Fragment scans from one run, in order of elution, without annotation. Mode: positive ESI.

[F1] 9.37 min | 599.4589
mz: 107.0499 123.1142 195.1008 259.1642 278.1794 295.1888 296.1911 411.3606 412.3654 413.3658
height: 5.8 5.5 6.4 6.2 12.3 16.1 10.3 100.0 38.8 9.0

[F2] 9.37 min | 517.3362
mz: 105.0328 123.0429 177.0899 178.0962 251.0450 321.1672 323.2908 377.1897 477.3084 515.3622
height: 17.1 10.3 100.0 18.4 12.5 7.1 17.8 38.5 15.5 7.1

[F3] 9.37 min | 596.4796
mz: 141.1141 167.1037 195.0997 259.1659 277.1777 295.1888 296.1902 411.3607 412.3631 578.4523
height: 11.1 11.1 8.9 10.0 15.1 52.4 15.3 100.0 32.4 8.2

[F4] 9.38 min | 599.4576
mz: 134.1024 141.1132 177.0975 295.1851 296.1910 365.1308 411.3607 412.3631 597.3972 597.4992
height: 4.8 5.0 6.6 16.0 9.9 8.0 100.0 30.7 6.3 5.1

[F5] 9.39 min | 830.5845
mz: 101.0583 111.0434 129.0539 255.1951 327.2519 341.2719 365.1313 541.3754 813.5709 814.5815
height: 39.6 100.0 67.0 45.3 41.5 54.7 54.7 42.4 46.2 72.6

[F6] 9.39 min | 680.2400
mz: 255.2320 283.2626 337.1024 338.1068 365.1346 366.1391 367.1410 677.9487 678.5268 678.5880
height: 4.8 8.8 45.1 13.4 100.0 31.1 5.5 4.1 5.2 6.9

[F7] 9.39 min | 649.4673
mz: 117.0899 173.1535 233.1692 309.2762 337.1027 338.1072 646.5408 647.4809 647.5365
height: 5.6 5.2 4.9 4.5 100.0 16.4 6.5 11.2 8.2

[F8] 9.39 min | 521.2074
mz: 163.0741 175.1095 176.1212 270.2806 323.2969 337.1551 377.1903 478.3196 519.3942 521.2134
height: 10.7 5.3 5.3 6.6 8.5 4.6 8.2 5.3 6.4 100.0

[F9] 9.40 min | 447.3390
mz: 111.0428 122.0306 149.0225 150.0271 167.0323 211.2380 308.8659 309.2779 365.1364 381.1147
height: 6.3 5.3 100.0 12.6 24.4 5.1 5.6 7.7 17.7 5.1

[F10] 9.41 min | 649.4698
mz: 309.2826 337.1026 338.1051 365.1292 646.4379 646.4912 646.5507 647.4955 649.4711
height: 4.3 100.0 19.8 4.8 4.5 4.4 5.9 7.1 29.4

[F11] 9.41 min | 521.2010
mz: 105.0328 106.0327 163.0744 164.0783 194.1206 243.1005 323.2919 324.2970 477.3069 506.4497
height: 33.3 23.0 46.7 32.6 31.8 26.7 100.0 24.4 40.7 19.3

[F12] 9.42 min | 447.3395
mz: 121.0285 141.1641 149.0227 150.0258 167.0340 168.0332 226.9501 307.1861 309.2746 365.1383
height: 15.2 12.5 100.0 12.6 34.3 9.9 7.0 7.4 11.9 19.1

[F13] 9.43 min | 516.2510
mz: 105.0329 106.0369 123.0443 175.0144 177.0908 178.0923 337.1115 377.1922 378.1902 477.3105
height: 21.0 11.6 12.6 15.1 100.0 15.3 10.2 39.0 14.2 10.5

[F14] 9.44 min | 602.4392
mz: 177.0909 243.9425 261.1130 297.2868 315.1591 317.1746 318.1761 365.1318 599.4822 602.4454
height: 34.4 19.8 20.3 21.4 27.6 33.3 20.8 59.4 24.5 100.0

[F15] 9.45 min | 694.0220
mz: 173.1515 255.2285 309.2777 365.1367 381.1065 685.0225 685.5117 691.5007 691.5529 691.5884
height: 79.3 86.2 70.7 100.0 96.5 91.3 100.0 62.0 63.8 79.3

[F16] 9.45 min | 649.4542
mz: 289.2303 295.1949 337.1037 338.1039 361.2372 362.2431 379.2457 380.2424 646.5353 647.4748
height: 4.9 6.5 100.0 11.2 5.5 5.5 14.6 5.4 10.6 6.4

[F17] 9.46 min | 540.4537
mz: 99.0441 101.0563 105.0696 119.0846 175.1171 193.1202 211.1316 212.1358 250.2523 522.4861
height: 15.6 12.1 11.4 13.7 16.0 26.7 100.0 18.2 17.6 17.9

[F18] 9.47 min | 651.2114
mz: 111.0784 183.0976 295.1900 315.2260 337.1037 338.1071 361.2314 379.2454 648.5770 649.4709
height: 6.3 6.8 16.3 5.6 100.0 27.9 11.9 27.9 7.6 16.3

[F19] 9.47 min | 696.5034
mz: 115.0744 115.1103 173.1537 269.7220 685.0172 685.5281 693.5287 694.0331 694.5309 696.5115
height: 9.4 11.7 21.1 8.4 10.5 9.6 92.0 100.0 46.5 85.0

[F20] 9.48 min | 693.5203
mz: 115.1106 117.0885 173.1540 175.1315 233.1751 255.2310 685.0181 685.5150 691.0283 693.5289
height: 4.7 4.8 9.9 5.4 5.2 7.3 14.4 6.9 4.8 100.0

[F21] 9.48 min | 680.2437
mz: 215.1451 233.1782 337.1035 338.1060 361.2378 365.1345 366.1375 367.1423 677.5422
height: 4.5 4.4 46.9 17.1 4.3 100.0 30.3 6.0 4.5

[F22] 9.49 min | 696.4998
mz: 115.1115 117.0902 173.1539 231.1960 309.2805 685.0203 685.5198 693.5313 694.0312 694.5339
height: 8.1 5.9 8.9 7.2 5.3 6.2 11.1 78.5 100.0 32.7

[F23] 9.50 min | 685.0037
mz: 117.0906 173.1533 175.1333 185.1358 231.1992 269.7141 299.2370 385.7979 682.5133 685.0131
height: 36.5 33.7 24.9 19.3 19.7 21.7 19.7 20.5 31.3 100.0

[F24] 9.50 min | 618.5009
mz: 123.1267 129.0549 213.1638 225.2548 270.2475 283.2663 395.3695 396.3688 599.4703 616.4700
height: 11.4 12.8 11.7 13.9 15.0 12.1 100.0 42.8 15.4 15.4

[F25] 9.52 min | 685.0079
mz: 115.1097 117.0933 173.1536 175.1354 231.1963 365.1364 366.1441 683.1718 683.4957 685.0173
height: 25.3 24.7 36.0 26.0 29.1 32.5 20.2 21.6 26.7 100.0

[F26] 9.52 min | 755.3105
mz: 117.0944 195.0940 337.1054 365.1354 366.1411 561.3851 622.8881 734.3459 735.3356 753.5679
height: 41.9 51.6 67.8 100.0 66.1 46.8 43.5 51.6 48.4 56.5

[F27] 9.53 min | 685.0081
mz: 115.1115 117.0894 173.1523 231.1926 298.7393 367.1390 682.5602 682.8413 683.4672 685.0164
height: 30.0 24.5 38.7 22.9 32.4 31.2 24.1 28.1 26.5 100.0

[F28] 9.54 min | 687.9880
mz: 117.0884 173.1541 175.1324 231.1965 233.1705 685.0133 685.3915 685.5157 686.0123 687.9982
height: 23.8 36.6 20.6 30.2 30.8 100.0 20.6 60.4 62.8 23.3

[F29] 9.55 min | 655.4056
mz: 232.1278 295.1866 296.1930 309.2790 337.1035 338.1063 339.1037 641.5880 652.5688 653.5240
height: 33.7 59.8 43.5 100.0 79.4 87.0 34.8 35.9 35.9 53.3

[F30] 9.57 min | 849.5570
mz: 341.2561 365.1331 509.3085 510.3178 556.3891 698.5012 845.6154 846.6234 847.6262 849.5685
height: 12.4 11.0 10.6 9.9 11.0 15.2 12.1 13.1 13.1 100.0

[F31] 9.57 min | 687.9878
mz: 115.1122 117.0904 173.1531 231.1936 233.1729 298.7395 685.0194 685.5183 686.0121 687.9975
height: 21.4 33.4 52.2 40.8 24.9 23.2 100.0 97.9 49.6 25.5

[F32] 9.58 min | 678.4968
mz: 177.0908 283.2625 337.1037 337.3083 338.1084 365.1351 366.1385 367.1367 676.4759 678.5023
height: 7.0 5.6 55.4 9.9 11.9 100.0 20.4 4.8 7.3 8.3

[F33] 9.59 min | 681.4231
mz: 115.1124 173.1534 233.1769 337.1030 338.1068 365.1346 366.1382 367.1435 679.5094 681.4332
height: 4.6 11.4 8.7 63.2 6.0 100.0 24.9 4.9 5.2 26.3

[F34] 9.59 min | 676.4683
mz: 177.0907 283.2614 309.2779 337.1024 337.3078 338.1087 365.1339 366.1366 377.1971 676.4743
height: 21.1 6.8 8.2 45.0 14.1 6.5 100.0 14.7 9.5 6.3

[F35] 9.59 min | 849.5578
mz: 123.0826 213.1725 509.3084 602.3928 698.4808 723.4337 846.6193 846.6403 847.6846 849.5665
height: 5.6 5.8 8.2 6.6 6.0 6.6 5.4 8.0 5.6 100.0

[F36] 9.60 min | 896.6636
mz: 117.0906 173.1530 174.1426 175.1331 231.1917 291.2182 365.1340 893.6530 894.6816 895.1475
height: 100.0 39.8 32.5 68.7 69.9 32.5 95.2 33.8 33.8 51.8

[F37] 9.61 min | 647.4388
mz: 189.1609 213.0767 255.2362 335.1771 337.1034 338.1046 455.3427 644.5026 645.4673 645.5062
height: 8.9 18.5 18.5 8.3 100.0 9.4 9.1 11.6 9.7 10.8

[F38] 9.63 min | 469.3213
mz: 134.9694 155.1278 175.0135 261.1140 315.1755 333.1730 421.3634 466.3703 467.3836 469.3282
height: 4.9 5.4 26.4 4.7 5.4 6.8 4.9 5.8 6.2 100.0

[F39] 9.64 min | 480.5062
mz: 141.1124 167.1077 177.0879 256.2664 283.1772 337.1064 351.2890 477.3026 478.3092 480.5127
height: 17.8 12.2 13.0 11.5 9.3 16.3 11.1 11.5 11.1 100.0

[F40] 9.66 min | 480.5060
mz: 112.0835 141.1084 256.2625 260.9441 271.2634 337.0997 436.3672 463.4054 478.3107 480.5127
height: 12.9 12.9 8.0 12.6 8.7 9.1 12.6 10.1 11.9 100.0

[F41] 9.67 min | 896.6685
mz: 115.1107 117.0895 173.1531 231.1947 247.2294 289.2405 365.1372 405.3167 557.4684 896.6758
height: 16.1 18.7 27.1 16.1 9.5 9.9 12.1 15.0 10.3 100.0

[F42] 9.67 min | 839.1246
mz: 115.1134 117.0899 173.1524 233.1724 835.6951 835.9598 836.5634 836.6124 837.5980 839.1358
height: 32.4 36.4 23.9 24.4 25.0 29.0 23.9 33.0 36.4 100.0

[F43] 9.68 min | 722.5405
mz: 117.0900 173.1540 283.2630 284.2674 337.1049 381.1114 719.6184 720.1973 720.6368 722.5498
height: 18.4 21.7 54.5 12.5 13.5 17.6 19.2 20.9 49.6 100.0

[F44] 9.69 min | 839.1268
mz: 117.0897 173.1506 227.1988 231.1951 309.2831 835.6021 836.5587 837.5613 837.6180 839.1351
height: 37.2 23.5 36.4 20.8 19.6 19.6 21.6 24.3 30.2 100.0

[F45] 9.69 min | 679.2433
mz: 337.1039 338.1081 365.1360 366.1389 367.1398 677.5905
height: 56.3 18.8 100.0 29.1 5.7 5.6

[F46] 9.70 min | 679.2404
mz: 177.0913 283.2615 337.1042 338.1088 365.1346 366.1367 367.1451 676.6077
height: 4.2 5.8 64.4 11.6 100.0 30.3 5.2 4.8

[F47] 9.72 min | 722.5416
mz: 115.1100 117.0903 173.1526 233.1714 283.2623 381.1103 599.2762 714.0353 714.5364 722.5521
height: 4.1 5.8 16.1 4.1 11.4 6.4 4.1 5.3 4.1 100.0

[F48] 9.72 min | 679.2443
mz: 337.1034 338.1085 365.1352 366.1386
height: 45.6 10.3 100.0 18.3

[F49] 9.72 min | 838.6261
mz: 115.1109 117.0898 173.1525 175.1323 291.0770 541.1133 830.6172 835.5521 836.6310 838.6353
height: 9.8 24.0 28.4 14.0 13.0 8.5 8.3 17.2 9.8 100.0

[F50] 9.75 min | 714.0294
mz: 115.1124 173.1550 177.0906 269.7187 337.1053 365.1360 377.1951 711.5473 712.5291 714.0334
height: 28.7 38.4 100.0 31.5 39.4 35.2 72.2 35.2 33.3 80.6

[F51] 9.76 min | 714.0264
mz: 173.1527 175.1335 177.0906 231.1927 311.2967 323.2568 327.7577 377.1951 378.1999 714.0369
height: 42.9 29.2 52.5 31.5 37.5 30.6 29.7 69.9 27.9 100.0

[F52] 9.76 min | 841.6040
mz: 115.1126 117.0903 173.1517 227.2025 233.1679 541.1165 838.6335 839.1350 839.6377 841.6118
height: 11.5 10.1 19.5 8.1 7.0 6.7 73.1 100.0 45.2 58.3

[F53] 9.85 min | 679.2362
mz: 337.1030 338.1088 365.1353 366.1379 367.1438
height: 60.2 12.6 100.0 22.3 4.4

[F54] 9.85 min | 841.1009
mz: 115.1106 173.1514 174.1564 185.1330 231.1947 291.2199 682.6463 838.6378 839.1364 841.1093
height: 8.1 16.6 7.5 4.9 6.8 6.4 5.1 72.5 100.0 58.2

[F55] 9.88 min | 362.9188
mz: 103.0386 105.0329 106.0362 163.0744 164.0789 226.9529 343.1542 344.1573
height: 4.3 23.8 8.6 100.0 37.2 13.8 11.7 10.1

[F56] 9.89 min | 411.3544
mz: 97.1007 163.1507 177.0918 220.9345 243.9457 271.1490 285.8323 324.8147 365.0298 411.3598
height: 6.4 6.7 11.4 6.7 7.6 7.6 7.3 7.0 7.6 100.0

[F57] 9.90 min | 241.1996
mz: 105.0335 123.1180 139.1122 161.9820 163.0743 208.1317 209.0624 218.9883 225.8731 239.0886
height: 78.6 100.0 61.9 54.8 97.6 64.3 59.5 69.1 69.1 61.9

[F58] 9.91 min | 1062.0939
mz: 112.0876 128.0617 141.1128 142.1177 198.0097 423.1376 441.0645 468.3553 757.6322 953.1454
height: 14.5 5.0 100.0 10.4 5.0 5.0 4.8 4.6 6.2 5.2

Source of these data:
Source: Homo sapiens
Instrument: maXis
Material: skin swab
Study: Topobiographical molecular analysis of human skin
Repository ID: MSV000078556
